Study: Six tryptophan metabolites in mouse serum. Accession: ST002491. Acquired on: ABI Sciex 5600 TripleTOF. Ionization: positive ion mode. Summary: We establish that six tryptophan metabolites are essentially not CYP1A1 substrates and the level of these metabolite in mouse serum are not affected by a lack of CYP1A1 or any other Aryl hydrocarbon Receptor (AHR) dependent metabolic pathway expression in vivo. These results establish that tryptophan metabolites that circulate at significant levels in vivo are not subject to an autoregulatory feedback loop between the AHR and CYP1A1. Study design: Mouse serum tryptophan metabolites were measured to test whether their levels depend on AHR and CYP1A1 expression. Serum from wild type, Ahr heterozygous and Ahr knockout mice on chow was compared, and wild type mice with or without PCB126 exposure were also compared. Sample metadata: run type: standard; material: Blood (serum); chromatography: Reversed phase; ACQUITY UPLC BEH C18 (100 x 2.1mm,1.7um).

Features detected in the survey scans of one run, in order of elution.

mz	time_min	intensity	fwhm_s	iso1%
253.9097	3.41	6.6e1	24	-
228.0904	3.41	5.8e1	57	-
234.9479	3.41	5.7e1	36	-
179.0682	3.41	5.6e1	43	-
414.2723	3.41	5.6e1	36	-
294.1951	3.41	5.2e1	24	-
255.0588	3.45	9.7e2	31	-
187.0705	3.45	9.4e1	38	-
183.9297	3.45	6.6e1	17	-
226.9520	3.45	6.4e1	24	-
123.0806	3.49	5.9e1	21	-
52.0054	3.49	4.8e1	50	-
373.2154	3.53	2.7e2	14	-
126.9651	3.53	1.8e2	43	-
371.2036	3.53	1.2e2	21	-
201.0734	3.53	1.2e2	100	-
210.9315	3.53	1.1e2	14	-
547.3455	3.53	8.9e1	10	-
230.8915	3.53	7.8e1	21	-
336.8595	3.53	7.3e1	40	-
361.2312	3.53	6.2e1	17	-
53.8443	3.57	2.2e2	21	-
410.2811	3.57	2.2e2	14	-
384.3103	3.57	2.1e2	10	-
393.2959	3.57	2.0e2	67	-
205.0858	3.57	2.0e2	12	-
304.8915	3.57	2.0e2	19	-
154.9672	3.57	2.0e2	17	-
73.9440	3.57	1.9e2	10	-
155.0685	3.57	1.9e2	21	-
293.8543	3.57	1.7e2	29	-
355.0716	3.57	1.4e2	12	-
269.1007	3.57	1.2e2	17	-
134.0816	3.57	1.0e2	24	-
505.3352	3.57	9.7e1	109	-
115.9395	3.57	9.5e1	40	-
136.9261	3.57	8.8e1	26	-
245.1003	3.57	8.1e1	26	-
408.7881	3.57	7.6e1	14	-
137.0595	3.57	7.3e1	26	-
165.1307	3.57	6.5e1	19	-
85.9408	3.57	5.4e1	45	-
357.1852	3.72	1.3e2	17	-
235.1713	3.72	1.2e2	24	-
256.0749	3.72	1.2e2	26	-
251.1830	3.72	1.1e2	17	-
177.9481	3.72	9.7e1	29	-
245.0780	3.72	8.9e1	57	-
186.9253	3.72	8.3e1	26	-
374.2242	3.72	8.1e1	24	-
123.0429	3.72	7.6e1	17	-
253.8353	3.72	7.0e1	21	-
345.1888	3.72	6.7e1	19	-
155.0020	3.72	6.4e1	29	-
144.9837	3.72	6.0e1	26	-
81.0691	3.72	5.3e1	14	-
343.1725	3.76	4.5e2	12	-
351.2386	3.76	3.0e2	55	-
281.0517	3.76	2.7e2	12	-
475.2878	3.76	2.5e2	24	-
453.3063	3.76	2.0e2	45	-
392.2856	3.76	2.0e2	17	-
445.1169	3.76	2.0e2	12	-
109.9425	3.76	1.9e2	10	-
401.2125	3.76	1.8e2	14	-
316.1824	3.76	1.7e2	19	-
341.0944	3.76	1.5e2	40	-
373.1049	3.76	1.5e2	12	-
511.3514	3.76	1.5e2	14	-
193.9307	3.76	1.4e2	24	-
315.8444	3.76	1.1e2	19	-
223.0650	3.76	9.6e1	38	-
179.1042	3.76	8.6e1	29	-
165.0882	3.76	8.3e1	29	-
73.5316	3.76	6.6e1	67	-
117.9586	3.76	6.0e1	50	-
225.9144	3.80	5.2e1	21	-
195.1009	3.84	4.7e1	14	-
370.1238	3.88	1.2e2	17	-
287.1467	3.88	1.0e2	69	-
257.0999	3.88	9.4e1	78	-
327.0786	3.88	4.7e1	26	-
211.0580	3.88	3.9e1	21	-
415.2319	3.92	1.5e2	36	-
454.3023	3.92	1.1e2	14	-
371.2086	3.92	1.0e2	12	-
437.2739	3.92	9.2e1	12	-
239.2366	3.92	8.3e1	36	-
289.1279	3.92	8.1e1	17	-
167.9186	3.92	6.4e1	12	-
161.9716	3.92	5.8e1	14	-
111.9658	3.92	4.6e1	12	-
261.1304	3.96	5.6e2	12	-
429.2454	3.96	5.3e2	12	-
299.1477	3.96	3.6e2	10	-
337.2233	3.96	2.3e2	12	-
171.0992	3.96	2.0e2	7	-
302.1641	3.96	1.9e2	17	-
241.1049	3.96	1.9e2	261	-
583.4059	3.96	1.4e2	24	-
355.1053	3.96	1.4e2	12	-
281.8994	3.96	1.2e2	24	-
193.0839	3.96	1.2e2	52	-
525.3625	3.96	1.1e2	59	-
288.9249	3.96	1.1e2	26	-
138.9710	3.96	9.1e1	62	-
139.1133	3.96	8.5e1	24	-
91.0538	3.96	5.7e1	21	-
547.3471	4.00	9.2e1	50	-
256.0798	4.00	8.8e1	40	-
253.1794	4.00	5.2e1	26	-
228.0911	4.00	4.2e1	17	-
183.0990	4.04	1.6e2	17	-
821.3686	4.04	1.0e2	24	-
136.1120	4.04	4.7e1	33	-
291.8624	4.08	8.4e1	10	-
181.0839	4.12	2.9e2	10	-
385.2222	4.12	1.5e2	12	-
390.2574	4.12	1.5e2	19	-
278.8934	4.12	1.4e2	12	-
158.0945	4.12	1.2e2	17	-
525.3654	4.12	1.1e2	48	-
495.3189	4.12	1.1e2	21	-
210.9340	4.12	1.0e2	19	-
119.0864	4.12	1.0e2	95	-
272.8792	4.12	8.8e1	48	-
75.0440	4.12	8.3e1	19	-
355.0695	4.12	8.1e1	26	-
108.9609	4.12	7.0e1	55	-
305.1553	4.12	5.9e1	17	-
395.2630	4.16	2.1e2	29	-
352.2346	4.16	1.4e2	17	-
209.0777	4.16	1.4e2	26	-
245.0993	4.16	1.4e2	33	-
262.8587	4.16	1.3e2	12	-
115.9379	4.16	1.2e2	31	-
113.0591	4.16	9.9e1	19	-
157.9667	4.16	9.7e1	24	-
191.1042	4.16	9.1e1	36	-
54.4968	4.16	7.4e1	45	-
219.1742	4.16	6.5e1	24	-
151.1103	4.16	4.1e1	24	-
209.9373	4.20	7.2e1	45	-
167.0686	4.20	6.4e1	24	-
114.0912	4.24	4.9e2	7	-
136.0736	4.24	1.1e2	19	-
135.9449	4.24	5.6e1	52	-
97.0285	4.24	4.9e1	17	-
185.1147	4.28	2.5e2	12	-
138.9746	4.28	7.9e1	33	-
396.2619	4.28	6.9e1	17	-
445.2412	4.32	1.4e2	31	-
289.1994	4.32	1.0e2	17	-
214.1133	4.32	1.0e2	86	-
315.1438	4.32	9.8e1	33	-
279.1569	4.32	8.9e1	33	-
253.8357	4.32	7.6e1	14	-
160.9629	4.32	7.3e1	33	-
103.9550	4.32	6.2e1	31	-
125.0957	4.32	5.5e1	36	-
503.3153	4.32	5.1e1	29	-
111.0800	4.32	4.4e1	17	-
129.9737	4.32	4.1e1	19	-
164.9213	4.32	3.9e1	19	-
387.2356	4.36	3.1e2	36	-
303.8832	4.36	3.0e2	10	-
271.1150	4.36	2.1e2	43	-
207.0628	4.36	1.9e2	31	-
62.0239	4.36	1.6e2	12	-
356.2812	4.36	1.5e2	7	-
296.8554	4.36	1.4e2	19	-
125.9648	4.36	1.3e2	12	-
366.2501	4.36	1.3e2	14	-
285.8843	4.36	1.0e2	19	-
327.0792	4.36	9.6e1	40	-
200.0969	4.36	9.4e1	33	-
314.9040	4.36	7.1e1	24	-
355.1102	4.40	7.5e1	29	-
344.1768	4.40	7.0e1	36	-
432.2668	4.40	5.9e1	26	-
225.1107	4.44	1.0e2	31	-
178.1222	4.44	5.5e1	64	-
107.9497	4.44	3.9e1	36	-
305.1572	4.48	8.0e2	10	-
283.1766	4.48	1.3e2	17	-
437.2767	4.48	9.3e1	21	-
179.0673	4.48	6.2e1	24	-
279.1829	4.48	5.7e1	12	-
278.8908	4.48	5.3e1	14	-
315.8449	4.48	5.2e1	31	-
288.9212	4.48	5.2e1	21	-
259.1170	4.48	4.6e1	14	-
569.3897	4.48	4.5e1	31	-
241.2532	4.48	4.5e1	14	-
372.1026	4.52	1.5e2	76	-
223.9890	4.52	1.1e2	36	-
274.1712	4.52	1.0e2	112	-
360.2083	4.52	9.8e1	26	-
468.3269	4.52	9.5e1	26	-
289.1257	4.52	8.7e1	40	-
157.9676	4.52	8.4e1	36	-
476.2918	4.52	7.5e1	24	-
258.1395	4.52	7.3e1	31	-
575.3408	4.52	7.3e1	14	-
253.1806	4.52	7.0e1	24	-
158.0023	4.52	6.9e1	76	-
139.1110	4.52	6.3e1	36	-
153.1271	4.52	5.7e1	69	-
150.1283	4.52	4.7e1	24	-
139.0744	4.52	4.5e1	45	-
113.9628	4.56	7.8e2	518	-
161.0135	4.56	2.4e2	10	-
217.1039	4.56	2.1e2	29	-
293.1961	4.56	2.0e2	43	-
313.1441	4.56	2.0e2	12	-
221.1535	4.56	1.5e2	24	-
345.1859	4.56	1.5e2	17	-
172.9776	4.56	1.3e2	52	-
249.1852	4.56	1.3e2	26	-
300.1526	4.56	9.2e1	24	-
223.0939	4.56	7.9e1	33	-
177.9477	4.56	7.1e1	24	-
141.0725	4.56	6.3e1	17	-
97.9999	4.56	3.9e1	21	-
243.8818	4.60	5.3e1	26	-
75.0435	4.60	4.6e1	14	-
130.1587	4.63	5.3e2	10	-
304.8918	4.63	5.3e1	17	-
511.3487	4.67	1.1e2	50	-
226.9514	4.67	5.5e1	10	-
253.1027	4.67	5.0e1	24	-
123.9642	4.71	1.3e2	24	-
408.7899	4.71	1.2e2	21	-
332.2119	4.71	1.1e2	19	-
171.1000	4.71	1.1e2	12	-
230.8902	4.71	9.3e1	12	-
286.1349	4.71	8.7e1	64	-
69.0152	4.71	8.0e1	29	-
245.0784	4.71	7.8e1	36	-
301.0766	4.71	6.0e1	38	-
309.2274	4.75	4.2e2	19	-
56.0113	4.75	3.2e2	40	-
371.2046	4.75	3.1e2	12	-
374.2268	4.75	2.9e2	14	-
126.9648	4.75	2.5e2	50	-
358.1996	4.75	2.2e2	10	-
296.8619	4.75	1.3e2	12	-
432.2636	4.75	1.2e2	17	-
512.3489	4.75	1.2e2	10	-
373.0987	4.75	9.8e1	59	-
70.0120	4.75	5.3e1	10	-
153.0892	4.79	1.1e2	19	-
183.1010	4.83	1.0e2	17	-
279.1793	4.83	9.2e1	21	-
392.2884	4.87	4.8e2	12	-
82.9964	4.87	3.6e2	520	-
272.1536	4.87	3.0e2	14	-
387.8283	4.87	2.0e2	29	-
167.9165	4.87	1.2e2	45	-
185.9237	4.87	1.1e2	31	-
109.9426	4.87	1.1e2	64	-
235.1672	4.87	9.8e1	48	-
330.1964	4.87	9.3e1	21	-
389.9876	4.87	8.9e1	14	-
223.0641	4.87	8.7e1	33	-
87.9341	4.87	4.2e1	14	-
125.9854	4.91	3.8e2	12	-
211.0929	4.91	3.4e2	12	-
275.8880	4.91	3.2e2	21	-
369.1957	4.91	2.7e2	14	-
329.1581	4.91	2.7e2	10	-
484.3558	4.91	2.2e2	14	-
483.3519	4.91	1.7e2	21	-
191.9359	4.91	1.6e2	17	-
279.8644	4.91	1.5e2	7	-
363.0763	4.91	1.5e2	38	-
112.0062	4.91	1.4e2	31	-
99.9695	4.91	1.4e2	14	-
418.2535	4.91	1.2e2	26	-
454.3042	4.91	1.1e2	40	-
78.9981	4.91	9.1e1	19	-
136.1119	4.91	8.9e1	21	-
116.9723	4.91	8.2e1	21	-
123.0796	4.91	4.2e1	29	-
115.0741	4.95	4.0e2	14	-
327.1784	4.95	2.0e2	21	-
294.8659	4.95	1.8e2	10	-
195.0998	4.95	1.7e2	24	-
183.0625	4.95	1.4e2	40	-
284.8364	4.95	1.1e2	29	-
138.9705	4.95	1.1e2	33	-
167.0690	4.95	9.5e1	43	-
153.1262	4.95	4.5e1	17	-
197.1144	4.95	3.8e1	19	-
301.1419	4.99	4.6e1	17	-
215.0890	5.03	1.4e2	26	-
126.9643	5.07	2.3e2	17	-
401.2153	5.07	2.2e2	74	-
213.0751	5.07	1.3e2	14	-
372.1028	5.07	1.2e2	14	-
219.8980	5.07	1.2e2	24	-
205.0846	5.07	7.4e1	38	-
187.0729	5.07	7.3e1	14	-
139.1103	5.07	6.5e1	36	-
161.9687	5.07	5.3e1	33	-
392.8200	5.11	2.9e2	19	-
209.9372	5.11	2.4e2	14	-
251.1845	5.11	2.2e2	45	-
217.1054	5.11	2.1e2	57	-
151.0336	5.11	1.9e2	12	-
387.2047	5.11	1.9e2	14	-
256.0781	5.11	1.7e2	40	-
414.2698	5.11	1.6e2	12	-
201.0718	5.11	1.5e2	14	-
336.1304	5.11	1.4e2	26	-
329.1564	5.11	1.4e2	21	-
225.1099	5.11	1.4e2	24	-
307.0821	5.11	1.2e2	36	-
384.3145	5.11	7.7e1	10	-
142.9621	5.15	3.5e2	12	-
171.0992	5.15	2.6e2	24	-
140.9966	5.15	1.7e2	43	-
174.9550	5.15	1.5e2	36	-
302.1666	5.15	1.1e2	40	-
134.0811	5.15	7.1e1	40	-
162.0548	5.27	5.8e2	7	-
362.2414	5.27	3.7e2	7	-
429.2458	5.27	1.7e2	31	-
355.1094	5.27	1.0e2	36	-
228.0910	5.27	8.2e1	12	-
331.2110	5.31	5.1e2	17	-
239.0894	5.31	4.2e2	17	-
236.9387	5.31	3.7e2	40	-
431.2622	5.31	3.4e2	33	-
229.1041	5.31	2.4e2	19	-
61.0393	5.31	2.1e2	52	-
305.1576	5.31	2.1e2	38	-
101.0602	5.31	1.9e2	10	-
155.0690	5.31	1.6e2	31	-
67.9974	5.31	1.5e2	19	-
73.9445	5.31	1.4e2	24	-
216.0943	5.31	1.2e2	29	-
172.9567	5.31	1.1e2	12	-
161.0128	5.31	1.1e2	21	-
207.0628	5.31	9.5e1	14	-
253.1801	5.31	8.4e1	36	-
253.9105	5.31	6.3e1	21	-
210.9325	5.35	2.6e2	14	-
149.0234	5.35	2.3e2	19	-
313.1421	5.35	2.0e2	33	-
371.3153	5.35	2.0e2	21	-
158.1545	5.35	1.8e2	12	-
156.0420	5.35	1.6e2	36	-
110.9604	5.35	1.6e2	14	-
278.8979	5.35	1.3e2	17	-
281.1007	5.35	1.2e2	31	-
226.9540	5.35	1.1e2	26	-
69.0104	5.35	1.1e2	52	-
271.2637	5.35	1.1e2	10	-
517.3002	5.35	9.0e1	29	-
327.0779	5.35	8.9e1	26	-
67.5218	5.35	8.1e1	55	-
267.1219	5.35	8.1e1	40	-
101.9648	5.35	7.5e1	12	-
297.1312	5.35	6.8e1	24	-
67.8032	5.35	6.3e1	10	-
214.9138	5.35	5.8e1	14	-
113.0591	5.35	4.2e1	21	-
393.2114	5.39	1.4e3	7	-
285.2810	5.39	2.1e2	17	-
415.2305	5.39	2.0e2	26	-
131.9670	5.39	2.0e2	52	-
316.1833	5.39	1.6e2	24	-
511.3490	5.39	1.5e2	38	-
89.5068	5.39	1.5e2	19	-
73.5317	5.39	1.4e2	19	-
257.0993	5.39	1.0e2	24	-
85.9410	5.39	9.3e1	45	-
470.3309	5.39	8.6e1	36	-
144.0667	5.39	7.5e1	14	-
53.9392	5.39	7.2e1	29	-
279.1804	5.39	7.0e1	14	-
237.8642	5.39	6.4e1	26	-
55.0063	5.43	2.4e2	10	-
216.1270	5.43	8.7e1	21	-
125.9625	5.43	7.8e1	48	-
234.0969	5.43	6.1e1	36	-
475.2854	5.47	1.8e2	36	-
330.1966	5.47	1.7e2	17	-
249.1840	5.47	1.5e2	36	-
261.1293	5.47	1.4e2	24	-
315.1430	5.47	1.3e2	10	-
299.1082	5.47	1.2e2	17	-
414.2679	5.47	9.3e1	17	-
301.0780	5.47	9.3e1	45	-
221.1541	5.47	7.9e1	14	-
151.1112	5.47	6.6e1	38	-
135.9449	5.47	6.4e1	55	-
253.1048	5.47	6.1e1	21	-
337.2212	5.51	3.1e2	10	-
